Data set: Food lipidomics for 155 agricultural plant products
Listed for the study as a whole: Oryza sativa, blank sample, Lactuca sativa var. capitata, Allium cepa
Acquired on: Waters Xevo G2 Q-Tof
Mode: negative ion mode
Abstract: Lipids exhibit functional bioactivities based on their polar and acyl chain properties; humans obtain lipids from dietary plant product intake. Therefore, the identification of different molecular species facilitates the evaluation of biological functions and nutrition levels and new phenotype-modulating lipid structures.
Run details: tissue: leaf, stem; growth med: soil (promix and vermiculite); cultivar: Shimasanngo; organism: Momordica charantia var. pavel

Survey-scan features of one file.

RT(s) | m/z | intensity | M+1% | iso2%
487 | 142.883 | 2.5e2 | - | -
487 | 106.042 | 2.9e2 | - | -
487 | 199.807 | 6.5e2 | - | -
487 | 937.530 | 4.6e2 | 58 | -
487 | 121.035 | 2.5e2 | - | -
487 | 153.069 | 2.3e2 | - | -
487 | 692.424 | 2.3e2 | - | -
487 | 789.417 | 2.1e2 | - | -
488 | 756.445 | 2.9e2 | - | -
488 | 255.822 | 2.7e2 | - | -
488 | 672.463 | 7.5e2 | - | -
488 | 952.506 | 2.7e2 | - | -
488 | 692.459 | 2.5e2 | - | -
488 | 299.203 | 4.8e2 | - | -
488 | 257.819 | 2.7e2 | - | -
488 | 144.024 | 2.4e2 | - | -
489 | 694.446 | 4.8e2 | - | -
489 | 696.480 | 3.3e2 | - | -
489 | 187.947 | 2.2e2 | - | -
489 | 136.050 | 2.7e2 | - | -
489 | 691.436 | 5.5e2 | - | -
489 | 120.057 | 2.3e2 | - | -
490 | 997.807 | 5.4e2 | - | -
490 | 324.716 | 3.8e2 | - | -
490 | 998.827 | 2.6e2 | - | -
490 | 123.062 | 2.3e2 | - | -
490 | 999.813 | 2.1e2 | - | -
490 | 748.618 | 2.0e2 | - | -
490 | 320.718 | 3.9e2 | - | -
490 | 696.465 | 5.2e2 | - | -
490 | 697.485 | 3.6e2 | - | -
490 | 121.042 | 2.2e2 | - | -
490 | 672.469 | 3.8e2 | 64 | -
491 | 187.938 | 2.4e2 | - | -
491 | 937.542 | 4.7e2 | - | -
491 | 146.963 | 3.6e2 | - | -
491 | 136.052 | 2.2e2 | - | -
492 | 868.613 | 2.3e2 | - | -
492 | 157.932 | 2.7e2 | - | -
492 | 670.447 | 5.3e2 | - | -
492 | 938.533 | 2.6e2 | - | -
492 | 1049.844 | 2.1e2 | - | -
492 | 144.881 | 4.3e2 | - | -
492 | 754.424 | 3.0e2 | - | -
492 | 160.838 | 2.1e2 | - | -
493 | 951.516 | 3.0e2 | - | -
493 | 733.461 | 2.2e2 | - | -
493 | 299.200 | 6.8e2 | - | -
493 | 322.717 | 3.7e2 | - | -
493 | 219.850 | 2.5e2 | - | -
493 | 124.052 | 2.3e2 | - | -
494 | 144.886 | 3.6e2 | - | -
494 | 694.453 | 3.2e2 | - | -
494 | 127.049 | 2.3e2 | - | -
494 | 134.033 | 2.0e2 | - | -
494 | 123.055 | 3.2e2 | - | -
494 | 221.843 | 2.8e2 | - | -
494 | 1003.827 | 2.0e2 | - | -
495 | 142.882 | 2.9e2 | - | -
495 | 755.445 | 2.8e2 | - | -
495 | 243.900 | 2.1e2 | - | -
495 | 734.475 | 2.5e2 | - | -
495 | 137.010 | 2.0e2 | - | -
496 | 320.722 | 3.3e2 | - | -
496 | 116.926 | 2.5e2 | - | -
496 | 691.436 | 4.6e2 | - | -
496 | 938.549 | 2.3e2 | - | -
496 | 187.943 | 2.3e2 | - | -
497 | 324.718 | 2.4e2 | - | -
497 | 199.804 | 6.3e2 | - | -
497 | 693.459 | 7.0e2 | - | -
497 | 134.037 | 3.0e2 | - | -
497 | 589.599 | 2.2e2 | - | -
497 | 160.839 | 2.0e2 | - | -
498 | 756.452 | 4.8e2 | - | -
498 | 159.977 | 4.5e2 | - | -
498 | 146.968 | 3.3e2 | - | -
498 | 952.516 | 2.1e2 | - | -
498 | 754.425 | 2.0e2 | - | -
498 | 106.041 | 3.0e2 | - | -
498 | 590.596 | 2.9e2 | - | -
498 | 320.715 | 2.6e2 | - | -
498 | 673.484 | 2.0e2 | - | -
499 | 670.455 | 7.7e2 | - | -
499 | 691.428 | 4.6e2 | 64 | -
499 | 694.463 | 4.0e2 | - | -
499 | 320.721 | 3.2e2 | - | -
499 | 255.823 | 2.1e2 | - | -
499 | 123.057 | 3.0e2 | - | -
499 | 732.443 | 2.3e2 | - | -
499 | 159.973 | 2.0e2 | - | -
499 | 937.529 | 5.3e2 | - | -
499 | 322.718 | 2.5e2 | - | -
499 | 224.901 | 2.1e2 | - | -
500 | 134.036 | 2.7e2 | - | -
500 | 187.940 | 4.1e2 | - | -
500 | 563.575 | 3.9e2 | - | -
500 | 107.025 | 3.6e2 | - | -
501 | 691.442 | 4.5e2 | - | -
501 | 756.441 | 4.3e2 | - | -
501 | 694.453 | 5.8e2 | - | -
501 | 672.476 | 4.4e2 | - | -
501 | 697.474 | 2.3e2 | - | -
501 | 734.452 | 2.4e2 | - | -
501 | 124.053 | 2.0e2 | - | -
502 | 693.450 | 7.0e2 | - | -
502 | 107.029 | 2.4e2 | - | -
502 | 1184.942 | 2.4e2 | - | -
502 | 144.884 | 3.7e2 | - | -
502 | 219.847 | 4.9e2 | - | -
503 | 299.197 | 4.9e2 | - | -
503 | 115.919 | 1.9e2 | - | -
503 | 868.592 | 2.8e2 | - | -
503 | 320.716 | 3.2e2 | - | -
503 | 697.489 | 2.7e2 | - | -
503 | 101.933 | 2.4e2 | - | -
503 | 159.979 | 2.2e2 | - | -
503 | 257.818 | 2.0e2 | - | -
504 | 694.452 | 5.0e2 | - | -
505 | 197.810 | 7.9e2 | - | -
505 | 695.465 | 7.8e2 | - | -
505 | 691.439 | 6.4e2 | - | -
505 | 221.842 | 3.0e2 | - | -
505 | 734.467 | 2.7e2 | - | -
505 | 142.885 | 2.7e2 | - | -
506 | 146.965 | 2.6e2 | - | -
506 | 868.606 | 4.7e2 | - | -
506 | 219.845 | 3.8e2 | - | -
506 | 696.467 | 2.5e2 | - | -
506 | 694.462 | 3.7e2 | - | -
506 | 869.624 | 2.5e2 | - | -
506 | 673.476 | 2.0e2 | - | -
506 | 137.034 | 2.0e2 | - | -
507 | 134.032 | 2.8e2 | - | -
507 | 123.054 | 2.2e2 | - | -
507 | 324.717 | 2.1e2 | - | -
507 | 670.467 | 4.0e2 | - | -
507 | 672.463 | 2.7e2 | - | -
507 | 146.880 | 2.0e2 | - | -
508 | 697.475 | 3.2e2 | - | -
508 | 146.969 | 2.9e2 | - | -
508 | 727.407 | 2.7e2 | - | -
508 | 734.473 | 3.4e2 | - | -
508 | 134.898 | 2.4e2 | - | -
508 | 771.388 | 2.4e2 | - | -
508 | 106.043 | 2.8e2 | - | -
509 | 939.546 | 3.2e2 | - | -
509 | 144.882 | 4.8e2 | - | -
510 | 146.969 | 2.8e2 | - | -
510 | 322.716 | 5.5e2 | - | -
510 | 320.716 | 4.6e2 | - | -
510 | 142.885 | 2.9e2 | - | -
510 | 219.850 | 3.6e2 | - | -
511 | 299.204 | 4.1e2 | - | -
511 | 697.482 | 2.8e2 | - | -
511 | 727.412 | 2.7e2 | - | -
511 | 732.446 | 2.1e2 | - | -
511 | 106.044 | 2.8e2 | - | -
511 | 937.536 | 5.1e2 | - | -
511 | 754.444 | 3.6e2 | - | -
511 | 150.063 | 2.1e2 | - | -
511 | 951.530 | 2.0e2 | - | -
511 | 139.012 | 2.6e2 | - | -
512 | 142.882 | 3.8e2 | - | -
512 | 144.924 | 2.9e2 | - | -
512 | 670.447 | 5.8e2 | - | -
512 | 107.027 | 2.2e2 | - | -
512 | 159.978 | 2.4e2 | - | -
512 | 732.458 | 2.2e2 | - | -
513 | 257.816 | 3.2e2 | - | -
513 | 101.936 | 2.4e2 | - | -
513 | 101.931 | 2.4e2 | - | -
513 | 137.012 | 3.6e2 | - | -
513 | 146.966 | 3.4e2 | - | -
513 | 124.055 | 2.5e2 | - | -
514 | 195.810 | 7.8e2 | - | -
514 | 144.882 | 3.4e2 | - | -
514 | 754.434 | 3.7e2 | - | -
514 | 199.805 | 4.6e2 | - | -
515 | 732.442 | 2.9e2 | - | -
515 | 672.476 | 4.5e2 | - | -
515 | 320.716 | 4.2e2 | - | -
516 | 754.437 | 4.2e2 | - | -
516 | 101.933 | 3.2e2 | - | -
516 | 670.457 | 7.7e2 | - | -
517 | 180.840 | 6.4e2 | - | -
517 | 695.470 | 5.7e2 | - | -
517 | 144.881 | 4.3e2 | - | -
517 | 692.452 | 3.3e2 | - | -
517 | 107.025 | 2.3e2 | - | -
517 | 319.229 | 2.2e2 | - | -
517 | 159.897 | 2.0e2 | - | -
518 | 694.448 | 3.4e2 | - | -
518 | 320.720 | 3.7e2 | - | -
518 | 226.899 | 2.2e2 | - | -
518 | 139.009 | 2.1e2 | - | -
518 | 195.812 | 6.7e2 | - | -
518 | 219.846 | 4.4e2 | - | -
518 | 221.845 | 2.7e2 | - | -
519 | 758.463 | 3.6e2 | - | -
